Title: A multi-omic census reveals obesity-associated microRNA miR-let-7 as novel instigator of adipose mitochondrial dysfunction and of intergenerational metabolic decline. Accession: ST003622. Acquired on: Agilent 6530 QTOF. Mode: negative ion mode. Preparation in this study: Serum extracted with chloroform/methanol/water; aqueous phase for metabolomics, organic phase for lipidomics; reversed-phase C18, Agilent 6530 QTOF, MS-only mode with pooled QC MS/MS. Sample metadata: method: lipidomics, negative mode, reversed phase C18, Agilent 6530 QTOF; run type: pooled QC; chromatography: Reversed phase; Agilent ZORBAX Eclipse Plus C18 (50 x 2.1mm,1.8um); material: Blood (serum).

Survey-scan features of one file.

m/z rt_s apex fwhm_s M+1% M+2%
710.429 214 1.2e3 8 - -
373.014 214 1.6e3 22 - -
155.001 214 1.6e3 13 - -
849.569 214 1.2e3 6 51 -
101.000 215 2.1e3 15 - -
305.216 215 1.7e3 3 - -
628.450 216 1.5e3 9 53 -
609.435 216 1.3e3 6 54 -
648.481 216 1.1e3 4 - -
281.383 216 1.1e3 17 - -
456.995 217 1.5e3 39 - -
277.185 217 1.4e3 11 - -
701.475 217 1.3e3 3 - -
609.429 217 1.3e3 9 - -
146.972 217 1.1e3 49 - -
978.522 217 1.1e3 9 60 -
171.097 217 1.1e3 14 - -
113.070 218 2.7e3 7 - -
551.028 219 2.2e3 5 27 -
630.474 219 3.0e3 6 - -
359.000 219 1.2e3 3 - -
417.316 219 1.1e3 20 - -
423.311 220 1.9e3 8 - -
219.003 220 1.2e3 14 - -
221.003 220 1.1e3 7 - -
357.279 220 3.2e3 6 31 -
335.033 220 1.2e3 26 - -
374.993 221 1.6e3 42 - -
209.004 221 1.6e3 33 - -
792.543 222 1.4e3 5 58 54
254.219 222 1.3e3 20 - -
239.089 223 3.0e3 6 20 -
358.997 223 1.6e3 64 - -
442.255 223 1.2e3 8 - -
605.260 223 3.0e3 6 37 -
677.434 223 2.0e3 7 61 -
669.452 223 1.5e3 6 - -
463.240 223 1.3e3 6 - -
687.262 224 3.1e3 5 28 -
368.243 224 3.0e3 6 - -
381.239 224 2.8e3 5 23 -
693.278 224 2.5e3 5 39 -
753.523 224 2.4e3 4 58 -
669.455 224 2.0e3 7 - -
835.530 224 1.8e3 4 42 -
769.265 224 1.7e3 5 47 -
775.282 224 1.6e3 6 38 -
197.051 224 1.6e3 6 - -
851.265 224 1.5e3 6 44 -
433.256 224 1.3e3 5 - -
351.249 224 1.9e3 7 - -
395.275 224 1.9e3 5 - -
283.032 224 1.7e3 17 - -
501.242 224 1.7e3 7 - -
341.223 224 1.6e3 3 - -
325.182 224 1.3e3 48 - -
379.256 224 1.1e3 4 - -
612.464 225 2.7e3 8 46 -
463.245 225 1.4e3 3 - -
490.282 225 1.1e3 8 - -
195.086 225 1.1e3 4 - -
277.184 225 2.0e3 9 - -
533.307 225 1.8e3 5 33 -
311.168 225 1.5e3 13 - -
415.304 225 1.4e3 30 - -
524.257 225 1.2e3 7 - -
333.278 226 2.9e3 10 28 -
422.139 226 1.9e3 33 - -
831.505 226 1.2e3 15 63 -
219.004 226 1.1e3 8 - -
234.973 226 1.1e3 11 - -
202.031 227 1.2e3 7 - -
425.303 227 3.3e3 5 - -
181.070 227 1.2e3 11 - -
321.002 227 1.2e3 16 - -
239.092 228 2.8e3 7 - -
227.127 228 1.6e3 6 - -
794.562 228 1.3e3 7 - -
381.232 228 1.3e3 13 - -
645.506 228 2.9e3 6 44 -
101.003 229 1.8e3 5 - -
1004.539 229 1.5e3 9 59 38
475.211 229 1.1e3 16 - -
195.083 229 1.1e3 2 - -
778.516 230 2.2e3 5 50 -
792.578 230 1.5e3 5 64 -
423.147 230 1.6e3 13 - -
209.005 230 1.4e3 9 - -
130.944 231 1.5e3 79 - -
233.029 231 1.4e3 14 - -
160.975 231 1.1e3 18 - -
447.267 232 1.8e3 11 - -
217.121 232 1.7e3 8 - -
138.019 232 1.4e3 6 - -
673.449 232 1.3e3 7 48 -
277.188 232 1.2e3 3 - -
389.291 232 2.3e3 65 - -
555.291 232 1.5e3 6 - -
637.296 232 1.1e3 5 - -
113.070 233 2.7e3 6 - -
101.000 233 2.1e3 20 - -
752.471 233 1.1e3 7 63 -
807.503 234 2.3e3 7 52 -
855.503 234 1.8e3 10 - -
101.018 234 1.2e3 7 - -
685.393 234 1.4e3 5 - -
865.503 234 1.1e3 8 66 -
606.365 235 1.6e3 6 48 -
283.035 235 1.3e3 4 - -
817.504 235 1.3e3 10 64 -
657.359 235 1.3e3 6 - -
703.003 235 1.6e3 49 - -
311.170 235 1.1e3 3 - -
714.502 236 2.5e3 7 59 -
738.507 237 3.0e3 9 44 20
155.004 237 1.5e3 4 - -
762.508 237 2.0e3 7 53 -
359.294 238 1.6e3 5 - -
195.084 238 1.2e3 5 - -
874.588 238 3.0e3 6 51 25
225.060 238 2.2e3 5 - -
739.506 238 1.5e3 5 39 -
313.077 239 2.3e3 7 32 -
621.000 239 1.7e3 78 - -
793.166 239 1.2e3 5 - -
146.972 239 1.2e3 17 - -
300.012 239 1.1e3 10 - -
165.041 240 2.0e3 5 - -
225.008 240 1.5e3 5 - -
241.214 240 1.4e3 3 - -
397.223 240 1.4e3 6 - -
715.035 240 1.2e3 76 - -
455.012 240 1.1e3 16 - -
161.043 240 1.1e3 7 - -
388.029 241 1.4e3 43 - -
403.007 241 1.3e3 4 - -
627.016 241 2.8e3 78 - -
150.998 241 1.9e3 92 - -
374.992 241 1.8e3 33 - -
901.544 241 1.7e3 9 57 31
815.547 241 1.5e3 6 - -
234.976 242 1.2e3 27 - -
320.999 242 1.1e3 22 - -
655.422 242 1.8e3 5 51 -
415.304 242 1.5e3 40 - -
626.479 243 2.3e3 6 - -
763.555 243 1.5e3 5 - -
740.521 243 2.2e3 9 46 -
761.557 243 1.8e3 5 - -
219.007 243 1.2e3 7 - -
666.470 244 2.9e3 7 - -
997.523 244 1.4e3 7 - -
1081.697 245 2.6e3 6 72 26
291.011 245 1.7e3 4 - -
667.469 245 1.3e3 8 - -
646.502 245 1.2e3 6 - -
227.200 246 1.6e3 22 - -
719.485 246 1.3e3 4 - -
403.119 246 1.4e3 19 - -
376.100 247 2.8e3 52 - -
335.293 247 2.7e3 5 - -
788.523 247 2.0e3 9 65 -
378.098 247 1.2e3 18 - -
421.156 247 3.2e3 83 - -
423.325 247 2.8e3 5 32 -
765.529 247 1.9e3 10 43 -
397.228 247 1.5e3 16 - -
285.180 247 1.3e3 20 - -
277.182 248 2.2e3 12 23 -
521.386 248 1.8e3 6 - -
1104.532 248 1.6e3 5 - -
423.149 248 1.5e3 3 - -
919.616 248 1.4e3 6 47 -
894.582 248 1.4e3 6 62 58
884.529 248 1.2e3 4 - -
686.519 248 2.4e3 7 51 -
1225.742 248 2.2e3 6 71 38
337.227 248 1.9e3 10 - -
963.525 248 1.7e3 6 49 -
1015.508 248 1.6e3 6 57 -
1079.680 248 1.6e3 7 68 -
441.254 248 1.4e3 26 - -
1037.490 249 1.9e3 6 55 -
311.168 249 1.8e3 42 - -
1185.534 249 1.6e3 6 63 -
1119.493 249 1.6e3 6 65 54
1103.528 249 2.4e3 6 - -
918.610 249 2.4e3 6 - -
397.330 249 2.1e3 37 - -
397.224 249 1.5e3 11 - -
375.178 249 1.2e3 22 - -
684.484 250 1.7e3 7 - -
217.121 250 1.7e3 6 - -
718.544 251 2.1e3 6 49 -
319.228 251 1.3e3 12 - -
735.522 251 1.2e3 7 - -
499.171 251 3.0e3 77 - -
283.035 251 1.5e3 11 - -
685.507 251 1.4e3 3 - -
431.172 251 1.2e3 17 - -
297.076 251 1.1e3 7 - -
795.519 251 1.1e3 15 - -
1005.578 252 1.3e3 6 57 -
300.009 252 1.3e3 33 - -
195.085 252 1.3e3 12 - -
482.150 252 1.2e3 19 - -
239.090 252 2.9e3 3 - -
269.089 252 1.6e3 10 - -
155.003 253 1.8e3 13 - -
819.520 253 1.4e3 13 - -
762.565 253 1.3e3 6 - -
134.047 253 1.2e3 21 - -
1023.540 253 1.2e3 15 58 -
203.030 253 1.2e3 12 - -
941.537 253 3.3e3 14 - -
1001.608 253 2.7e3 6 64 37
461.361 254 2.8e3 7 - -
423.143 254 1.8e3 30 - -
462.368 254 1.8e3 10 45 -
335.033 254 1.4e3 19 - -
942.539 255 1.6e3 15 - -
925.592 255 1.5e3 7 66 -
907.534 256 3.0e3 6 52 -
890.625 256 1.3e3 7 - -
1145.515 256 1.1e3 7 60 -
1047.545 256 2.0e3 7 60 -
101.004 256 1.9e3 12 - -
138.019 256 1.6e3 40 - -
1129.543 256 1.5e3 7 65 -
431.179 256 1.1e3 4 - -
101.933 257 1.5e3 19 - -
319.233 257 1.3e3 4 - -
219.006 257 1.2e3 4 - -
1063.510 257 1.1e3 7 - -
423.147 257 1.7e3 8 - -
223.139 257 1.5e3 5 - -
827.510 257 1.2e3 5 - -
466.309 258 2.3e3 13 - -
779.589 258 1.6e3 6 50 -
862.546 258 1.4e3 11 - -
381.231 258 1.4e3 39 - -
613.484 258 1.2e3 7 - -
829.566 259 1.8e3 7 79 -
712.534 259 1.4e3 6 51 -
911.570 259 1.2e3 8 - -
319.228 259 1.2e3 12 - -
793.508 259 1.1e3 6 - -
403.124 259 1.1e3 4 - -
777.573 260 2.9e3 7 57 -
769.502 260 2.3e3 6 49 -
197.049 260 1.9e3 39 - -
253.031 260 1.8e3 70 - -
495.365 260 1.7e3 5 - -
340.123 260 1.6e3 30 - -
146.976 260 1.2e3 4 - -
983.010 260 1.2e3 62 - -
285.180 260 1.1e3 5 - -
628.495 260 2.7e3 7 53 -
847.537 260 2.4e3 8 69 -
709.019 261 1.9e3 76 - -
401.138 261 1.7e3 9 - -
589.455 261 1.2e3 7 - -
225.006 262 1.9e3 7 - -
878.614 262 1.3e3 6 56 -
195.080 262 1.2e3 6 - -
358.996 262 1.3e3 15 - -
382.012 263 1.2e3 39 - -
545.013 263 3.3e3 80 25 -
239.090 263 3.1e3 4 23 -
291.010 264 1.7e3 5 - -
917.541 264 1.6e3 7 53 -
482.154 264 1.2e3 6 - -
867.541 264 1.1e3 7 76 -
397.225 265 1.5e3 8 - -
441.251 265 1.3e3 19 - -
858.537 265 1.2e3 8 - -
953.537 265 1.2e3 7 - -
742.538 265 2.6e3 6 48 -
785.576 265 1.2e3 9 - -
736.512 265 1.1e3 5 70 -
721.500 266 2.1e3 6 43 -
633.034 266 1.7e3 78 - -
767.537 266 1.6e3 15 - -
197.051 267 1.6e3 4 - -
771.526 267 2.7e3 8 48 -
393.296 267 2.1e3 8 - -
791.543 267 1.6e3 9 60 -
795.552 268 3.2e3 6 50 24
766.538 268 2.5e3 12 - -
874.580 268 1.9e3 6 66 -
423.142 268 1.4e3 4 - -
160.973 268 1.2e3 20 - -
551.031 268 3.2e3 79 - -
113.071 268 2.9e3 5 - -
482.148 268 1.2e3 14 - -
822.592 269 3.2e3 6 57 26
388.028 269 1.5e3 27 - -
101.000 269 2.0e3 14 - -
983.009 270 2.0e3 8 - -
233.028 270 2.0e3 40 - -
101.003 270 1.8e3 10 - -
475.212 270 1.1e3 4 - -
225.009 271 1.9e3 3 - -
314.078 271 1.5e3 6 - -
913.582 271 2.2e3 6 61 34
209.005 271 1.5e3 31 - -
241.056 271 1.3e3 3 - -
224.024 272 2.8e3 81 - -
240.060 272 2.2e3 6 - -
712.920 272 1.8e3 5 75 -
870.549 272 1.7e3 8 - -
696.536 272 1.2e3 9 68 -
197.048 272 1.9e3 7 - -
325.183 272 1.4e3 13 - -
335.217 272 1.2e3 5 - -
373.010 273 2.2e3 28 - -
217.122 273 1.7e3 10 - -
285.179 273 1.6e3 11 - -
363.248 273 1.3e3 13 - -
417.036 273 1.1e3 17 - -
291.007 273 2.5e3 44 - -
181.070 273 2.3e3 44 - -
756.560 273 1.2e3 10 72 -
696.541 274 1.4e3 6 57 -
422.135 274 2.5e3 45 - -
419.313 274 2.1e3 5 28 -
335.033 274 2.0e3 18 - -
1089.591 274 1.9e3 6 - -
285.183 274 1.3e3 7 - -
837.553 274 1.3e3 8 - -
325.186 274 1.1e3 3 - -
919.569 275 2.9e3 6 - -
1007.592 275 2.8e3 6 54 24
306.026 275 2.4e3 67 - -
1001.574 275 2.0e3 7 - -
1083.576 275 1.6e3 6 70 -
269.088 275 1.5e3 10 - -
423.140 275 1.3e3 5 - -
737.536 275 2.5e3 5 67 67
1165.577 275 1.3e3 5 62 -
449.151 275 1.3e3 8 - -
335.223 275 1.2e3 4 - -
829.529 275 1.1e3 6 77 -
375.178 276 2.1e3 8 - -
101.000 276 1.7e3 7 - -
319.231 276 1.4e3 9 - -
555.437 276 1.4e3 28 39 -
411.343 276 1.4e3 12 - -
725.927 276 1.2e3 6 - -
860.596 276 2.2e3 4 - -
155.000 276 1.8e3 3 - -
1002.580 276 1.2e3 6 - -
1090.600 276 1.1e3 6 - -
791.519 277 3.2e3 5 58 -
1330.065 277 1.7e3 5 88 42
1025.557 277 1.5e3 5 67 -
819.540 277 1.1e3 7 - -
283.032 277 1.6e3 26 - -
684.539 278 2.5e3 4 45 -
774.549 278 1.4e3 4 - -
744.561 278 2.6e3 5 53 -
776.584 278 2.2e3 11 - -
1256.002 278 1.6e3 4 77 61
481.387 278 1.4e3 8 - -
1588.115 278 1.3e3 3 93 -
454.118 279 2.2e3 17 - -
798.539 279 1.9e3 6 59 -
374.990 279 1.7e3 5 - -
807.597 279 1.1e3 7 - -
777.570 280 1.2e3 4 - -
991.554 280 1.2e3 9 61 -
223.136 280 1.2e3 3 - -
970.556 280 2.7e3 9 - -
1021.526 281 1.5e3 8 63 -
754.543 281 1.4e3 9 - -
1133.563 281 1.1e3 9 - -
806.595 281 2.3e3 7 - -
779.561 281 2.3e3 6 - -
983.523 281 1.7e3 7 54 -
1147.526 282 2.6e3 9 64 28
997.562 282 1.7e3 9 55 -
777.555 283 2.5e3 6 - -
805.585 283 2.4e3 6 - -
269.246 283 2.1e3 26 - -
753.538 283 1.8e3 11 - -
765.544 283 1.4e3 15 - -
239.092 284 3.1e3 8 19 -
874.559 284 1.7e3 20 - -
718.565 284 1.6e3 9 - -
285.181 284 1.6e3 13 - -
411.348 284 1.3e3 20 - -
1213.560 284 1.5e3 9 78 -
983.012 284 1.1e3 11 - -
367.356 285 1.4e3 9 - -
945.554 285 1.3e3 2 - -
778.558 285 1.1e3 8 - -
241.215 285 2.2e3 41 - -
659.510 286 2.9e3 7 49 -
978.569 286 2.2e3 15 58 -
409.307 286 1.1e3 5 - -
